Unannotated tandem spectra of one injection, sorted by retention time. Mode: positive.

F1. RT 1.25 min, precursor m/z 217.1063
83.0505 <16>, 87.0454 <13>, 89.0398 <5>, 101.0600 <24>, 111.0455 <33>, 116.9871 <7>, 129.0561 <13>, 134.0829 <15>, 135.0456 <19>, 143.0034 <19>, 144.0825 <19>, 144.1031 <6>, 145.0301 <19>, 147.0442 <24>, 155.0703 <77>, 157.0282 <15>, 158.0310 <4>, 161.0144 <30>, 163.0388 <100>, 164.0436 <7>, 172.9531 <32>, 173.0833 <40>, 177.0097 <12>, 178.0523 <20>, 185.0153 <19>, 190.9649 <6>, 194.9436 <59>, 199.0982 <9>, 203.0255 <13>, 217.1058 <73>

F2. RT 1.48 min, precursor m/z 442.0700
87.0454 <5>, 125.0411 <5>, 163.0404 <18>, 172.0992 <6>, 208.0605 <100>, 268.7256 <5>, 282.0618 <14>, 311.7712 <6>

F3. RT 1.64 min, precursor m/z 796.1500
163.0388 <30>, 166.0522 <8>, 185.0420 <52>, 191.0555 <13>, 203.0556 <12>, 224.0587 <8>, 231.0512 <31>, 234.9719 <9>, 252.9830 <11>, 266.9864 <10>, 426.1006 <100>, 427.1137 <23>

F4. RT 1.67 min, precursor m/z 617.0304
100.9924 <9>, 112.9921 <7>, 131.0016 <14>, 132.9826 <9>, 135.0455 <7>, 145.0291 <6>, 149.0121 <15>, 150.9915 <35>, 158.9967 <17>, 163.0390 <100>, 164.0443 <10>, 169.0043 <9>, 177.0073 <24>, 190.9889 <9>, 202.9888 <11>, 207.0207 <9>, 208.9998 <15>, 218.9998 <8>, 219.0188 <4>, 220.9964 <19>, 229.0053 <7>, 237.0070 <76>, 239.0116 <8>, 246.9794 <8>, 247.0156 <8>, 255.0172 <29>, 264.9865 <36>, 273.0281 <18>, 283.0025 <21>, 295.0167 <4>, 322.9979 <11>, 334.9987 <6>, 353.0098 <7>, 436.9942 <10>, 454.9981 <69>, 456.0127 <9>

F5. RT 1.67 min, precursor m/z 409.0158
85.0297 <10>, 117.0347 <7>, 135.0452 <11>, 141.0544 <7>, 145.0296 <10>, 163.0390 <100>, 164.0438 <8>, 202.1078 <7>, 203.0549 <7>, 237.0090 <13>, 246.9879 <9>, 248.0533 <55>, 387.3693 <6>, 398.8318 <7>

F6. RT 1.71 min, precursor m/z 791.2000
153.0565 <5>, 163.0390 <16>, 181.0371 <9>, 196.0604 <56>, 197.0669 <7>, 224.0347 <6>, 224.0552 <100>, 225.0591 <13>, 242.0657 <48>, 243.0694 <6>

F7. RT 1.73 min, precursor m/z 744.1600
110.0615 <5>, 123.0456 <5>, 138.0569 <5>, 163.0390 <39>, 164.0446 <4>, 166.0499 <94>, 167.0535 <9>, 178.0499 <30>, 194.0448 <100>, 195.0484 <11>, 196.0611 <14>, 212.0555 <35>

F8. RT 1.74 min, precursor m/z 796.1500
163.0389 <26>, 166.0499 <8>, 185.0421 <51>, 191.0554 <11>, 203.0534 <12>, 218.0447 <4>, 224.0589 <6>, 225.0618 <5>, 231.0474 <37>, 234.9715 <5>, 242.0691 <4>, 252.9830 <7>, 266.9844 <9>, 426.1006 <100>, 427.1134 <17>

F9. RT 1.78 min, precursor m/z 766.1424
163.0411 <13>, 166.0498 <24>, 167.0555 <7>, 185.0421 <100>, 186.0473 <6>, 194.0446 <22>, 195.0508 <8>, 203.0526 <15>, 212.0555 <12>, 216.0281 <5>, 231.0122 <21>, 231.0473 <61>, 232.0538 <5>, 393.0511 <6>, 396.0902 <94>, 397.0935 <17>

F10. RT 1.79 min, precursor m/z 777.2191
110.0604 <5>, 123.0456 <4>, 153.0546 <5>, 163.0389 <6>, 166.0499 <84>, 167.0530 <8>, 181.0368 <11>, 194.0447 <86>, 195.0517 <11>, 196.0604 <56>, 197.0641 <6>, 212.0552 <28>, 224.0346 <6>, 224.0552 <100>, 225.0593 <13>, 242.0658 <22>

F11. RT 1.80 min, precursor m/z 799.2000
166.0520 <7>, 185.0420 <65>, 186.0486 <6>, 191.0580 <9>, 203.0526 <15>, 209.9881 <6>, 231.0473 <37>, 396.0905 <11>, 426.1003 <100>, 427.1125 <19>

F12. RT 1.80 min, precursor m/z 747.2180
110.0603 <4>, 138.0549 <4>, 163.0389 <7>, 166.0499 <86>, 167.0535 <9>, 178.0496 <6>, 194.0448 <100>, 195.0484 <11>, 212.0553 <35>, 231.0111 <9>, 377.0843 <12>

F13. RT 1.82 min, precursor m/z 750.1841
166.0520 <13>, 185.0421 <100>, 186.0475 <7>, 194.0448 <16>, 195.0507 <10>, 203.0554 <14>, 216.0287 <6>, 231.0474 <62>, 232.0525 <4>, 377.0840 <22>, 380.0948 <25>, 396.0901 <96>, 397.0948 <23>

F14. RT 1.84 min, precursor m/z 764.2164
85.0298 <5>, 163.0416 <5>, 166.0499 <94>, 167.0535 <10>, 185.0421 <44>, 194.0448 <100>, 195.0512 <12>, 203.0552 <7>, 212.0554 <68>, 213.0617 <5>, 231.0147 <5>, 231.0474 <27>, 396.0901 <47>, 397.1020 <5>

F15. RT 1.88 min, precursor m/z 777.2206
110.0602 <5>, 123.0441 <5>, 137.0470 <5>, 138.0553 <4>, 153.0546 <5>, 166.0499 <87>, 167.0532 <8>, 178.0497 <6>, 181.0371 <10>, 194.0448 <100>, 195.0485 <11>, 196.0604 <65>, 197.0641 <6>, 208.0603 <5>, 212.0553 <38>, 224.0553 <100>, 225.0589 <13>, 242.0656 <26>

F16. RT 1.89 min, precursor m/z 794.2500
153.0565 <5>, 166.0499 <18>, 181.0367 <8>, 185.0449 <5>, 194.0447 <18>, 196.0604 <63>, 197.0672 <6>, 212.0554 <11>, 224.0348 <5>, 224.0553 <100>, 225.0628 <13>, 242.0659 <53>, 243.0694 <6>, 426.1010 <10>

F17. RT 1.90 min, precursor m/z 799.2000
166.0524 <6>, 185.0421 <74>, 186.0481 <5>, 191.0557 <12>, 203.0528 <15>, 209.9878 <5>, 231.0473 <45>, 266.9871 <6>, 396.0895 <12>, 411.1666 <10>, 426.1005 <100>, 427.1140 <17>

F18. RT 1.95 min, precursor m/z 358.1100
150.0550 <21>, 178.0499 <100>, 179.0534 <12>, 196.0605 <6>

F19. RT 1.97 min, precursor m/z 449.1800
147.0461 <7>, 153.0559 <4>, 155.0702 <21>, 181.0367 <12>, 196.0604 <48>, 197.0672 <5>, 209.0841 <7>, 224.0553 <100>, 225.0588 <14>, 242.0659 <15>, 299.0596 <7>, 329.0711 <5>, 433.2066 <22>

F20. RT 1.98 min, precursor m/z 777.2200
110.0604 <5>, 123.0442 <5>, 137.0473 <5>, 153.0544 <6>, 166.0499 <89>, 167.0533 <8>, 178.0496 <12>, 181.0369 <14>, 194.0448 <99>, 195.0481 <11>, 196.0604 <67>, 197.0635 <8>, 208.0605 <14>, 212.0552 <37>, 224.0552 <100>, 225.0591 <14>, 226.0716 <5>, 242.0656 <27>

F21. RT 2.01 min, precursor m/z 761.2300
150.0549 <8>, 166.0499 <29>, 178.0498 <92>, 179.0534 <9>, 180.0657 <9>, 194.0447 <37>, 196.0604 <35>, 208.0603 <100>, 209.0638 <11>, 209.1169 <6>, 212.0552 <16>, 224.0552 <16>, 226.0710 <17>, 227.1278 <10>, 242.0655 <4>

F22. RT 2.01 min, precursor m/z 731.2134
150.0549 <9>, 166.0499 <16>, 178.0498 <100>, 179.0532 <10>, 194.0447 <19>, 196.0604 <26>, 212.0552 <6>

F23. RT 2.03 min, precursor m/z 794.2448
153.0542 <5>, 166.0498 <17>, 181.0369 <10>, 194.0448 <20>, 196.0604 <60>, 197.0636 <7>, 212.0551 <11>, 224.0552 <100>, 225.0590 <14>, 242.0657 <49>, 243.0690 <6>

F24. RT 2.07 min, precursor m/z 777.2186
110.0603 <4>, 123.0441 <5>, 137.0471 <5>, 138.0550 <4>, 153.0544 <5>, 166.0498 <91>, 167.0533 <8>, 181.0368 <12>, 194.0447 <100>, 195.0482 <11>, 196.0603 <63>, 197.0636 <6>, 212.0551 <35>, 224.0551 <97>, 225.0590 <12>, 242.0655 <20>

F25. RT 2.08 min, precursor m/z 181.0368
95.0133 <6>, 113.9640 <7>, 131.9743 <4>, 135.0439 <5>, 145.0284 <7>, 163.0389 <32>, 164.0438 <3>, 166.0135 <70>, 166.0496 <4>, 167.0172 <6>, 181.0369 <100>

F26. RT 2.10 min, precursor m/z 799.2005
177.0546 <5>, 185.0421 <70>, 186.0483 <6>, 191.0554 <13>, 203.0524 <16>, 231.0474 <42>, 396.0896 <14>, 426.1004 <100>, 427.1037 <22>

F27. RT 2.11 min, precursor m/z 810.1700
145.0285 <5>, 177.0545 <11>, 185.0421 <62>, 191.0551 <12>, 196.0635 <14>, 203.0527 <16>, 218.0454 <4>, 224.0552 <15>, 225.0598 <5>, 231.0475 <35>, 242.0660 <5>, 426.1004 <100>, 427.1032 <23>

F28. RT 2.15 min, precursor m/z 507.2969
84.0819 <2>, 91.0554 <2>, 112.1123 <8>, 113.0721 <1>, 119.0494 <10>, 120.0573 <9>, 133.0872 <1>, 143.1562 <4>, 145.0303 <7>, 155.1178 <18>, 172.1457 <2>, 177.0573 <13>, 209.0829 <2>, 212.1789 <5>, 243.2174 <9>, 265.0856 <34>, 266.0891 <8>, 336.1656 <5>, 346.2265 <2>, 419.2020 <4>, 436.2275 <2>, 450.2466 <4>, 464.2588 <2>, 476.2642 <6>, 477.2638 <2>, 507.2963 <100>

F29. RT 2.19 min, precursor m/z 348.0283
90.9490 <5>, 95.0505 <6>, 123.0458 <5>, 128.9641 <4>, 151.9792 <19>, 155.9758 <4>, 164.0366 <8>, 169.9922 <6>, 181.9897 <47>, 182.9947 <5>, 200.0002 <10>, 209.9848 <100>, 210.9872 <11>, 212.0008 <21>, 212.9843 <14>, 221.9849 <17>, 222.9590 <6>, 225.9826 <6>, 227.9987 <5>, 230.0141 <5>, 230.9987 <7>, 237.9796 <22>, 239.9958 <46>, 241.0020 <6>, 243.9790 <6>, 255.9901 <57>, 256.9976 <7>, 265.9743 <37>, 266.9825 <6>, 274.0048 <5>, 283.9847 <10>, 285.9861 <8>, 307.0012 <18>, 308.0081 <5>, 325.0120 <14>

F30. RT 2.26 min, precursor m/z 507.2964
84.0821 <3>, 91.0558 <3>, 110.0980 <3>, 112.1123 <7>, 119.0493 <11>, 120.0575 <9>, 143.1561 <3>, 155.1179 <18>, 172.1471 <4>, 212.1790 <7>, 243.2180 <10>, 247.0771 <2>, 265.0857 <36>, 266.0893 <7>, 322.1481 <2>, 336.1652 <3>, 348.1284 <2>, 419.1955 <4>, 436.2306 <3>, 450.2382 <4>, 464.2633 <3>, 476.2523 <8>, 477.2577 <4>, 507.2964 <100>

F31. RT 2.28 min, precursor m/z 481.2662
93.0350 <3>, 121.0651 <4>, 125.0609 <2>, 149.0617 <10>, 150.0650 <2>, 153.0932 <3>, 177.0546 <10>, 178.0604 <3>, 181.0860 <7>, 182.0913 <1>, 209.0808 <26>, 210.0846 <10>, 481.2617 <100>

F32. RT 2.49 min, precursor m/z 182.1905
83.0871 <8>, 90.9493 <1>, 95.0508 <1>, 100.1138 <13>, 101.1171 <1>, 105.0351 <1>, 112.9685 <1>, 113.9655 <16>, 123.0461 <1>, 125.0617 <1>, 131.9763 <9>, 137.0981 <1>, 141.9607 <3>, 159.9715 <4>, 163.1142 <1>, 182.1933 <100>

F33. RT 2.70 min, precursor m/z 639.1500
85.0298 <9>, 129.0553 <7>, 205.0504 <5>, 287.0549 <49>, 301.0758 <5>, 303.0178 <5>, 303.0497 <72>, 304.0534 <12>, 331.0453 <6>, 331.0809 <100>, 332.0842 <22>, 467.3782 <4>

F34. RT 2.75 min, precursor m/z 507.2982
103.0552 <3>, 119.0504 <7>, 120.0585 <9>, 121.0665 <6>, 148.0529 <4>, 149.0599 <19>, 155.1181 <14>, 162.0335 <4>, 177.0546 <16>, 181.0884 <7>, 191.0707 <17>, 209.0808 <27>, 210.0885 <3>, 237.0794 <75>, 238.0835 <9>, 243.2203 <3>, 251.0738 <7>, 265.0861 <28>, 322.1476 <3>, 347.0777 <3>, 490.2754 <3>, 507.2965 <100>

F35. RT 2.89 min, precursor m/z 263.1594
86.0615 <10>, 87.0454 <16>, 102.0926 <4>, 109.1026 <4>, 123.1185 <16>, 158.0812 <100>, 159.0862 <12>, 172.0993 <16>, 202.1104 <12>

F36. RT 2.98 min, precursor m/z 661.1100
76.8823 <4>, 172.0980 <20>, 177.0545 <40>, 195.0067 <10>, 232.1609 <5>, 277.2038 <5>, 385.0227 <39>, 387.0429 <8>, 389.0245 <26>, 395.0119 <11>, 403.0345 <100>, 404.0431 <10>, 407.0320 <9>, 413.0193 <55>, 421.0481 <8>, 431.0310 <61>, 432.0351 <8>, 469.0481 <8>, 487.0552 <46>, 488.0614 <9>, 489.3614 <11>, 490.8796 <5>, 550.9235 <7>, 647.1002 <7>

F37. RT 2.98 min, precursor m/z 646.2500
85.0295 <8>, 88.1133 <5>, 100.0772 <7>, 144.1404 <20>, 156.1406 <86>, 157.1433 <9>, 246.7243 <5>, 299.0549 <36>, 327.0540 <8>, 329.0711 <7>, 384.1441 <100>, 385.1541 <23>, 413.0911 <8>, 554.5027 <5>

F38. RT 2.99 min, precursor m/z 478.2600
81.0346 <4>, 81.0710 <5>, 85.0298 <25>, 97.0298 <7>, 105.0193 <13>, 123.1179 <8>, 127.0406 <18>, 149.0609 <7>, 177.0567 <8>, 179.1811 <6>, 181.0881 <5>, 191.0731 <16>, 197.1923 <6>, 209.0824 <7>, 237.0798 <70>, 238.0811 <10>, 287.0550 <54>, 288.0583 <100>, 289.0647 <8>, 317.0672 <5>, 435.2058 <6>

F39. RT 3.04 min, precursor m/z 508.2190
86.0610 <5>, 87.0449 <5>, 90.0995 <5>, 91.0555 <6>, 114.0925 <18>, 131.0502 <6>, 148.0540 <7>, 149.0608 <16>, 153.0924 <5>, 163.0403 <7>, 177.0565 <10>, 191.0719 <19>, 209.0812 <36>, 210.0874 <5>, 237.0759 <100>, 238.0821 <7>, 318.0742 <6>, 403.0377 <11>

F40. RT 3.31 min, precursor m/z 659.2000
315.0516 <5>, 329.0715 <6>, 331.0451 <5>, 331.0811 <100>, 332.0840 <25>, 497.1432 <16>

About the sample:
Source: Zea mays
Acquired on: Q-Exactive
Method: Q-Exactive LC-MS/MS
Health: infected
Dataset: 3D-Maize I
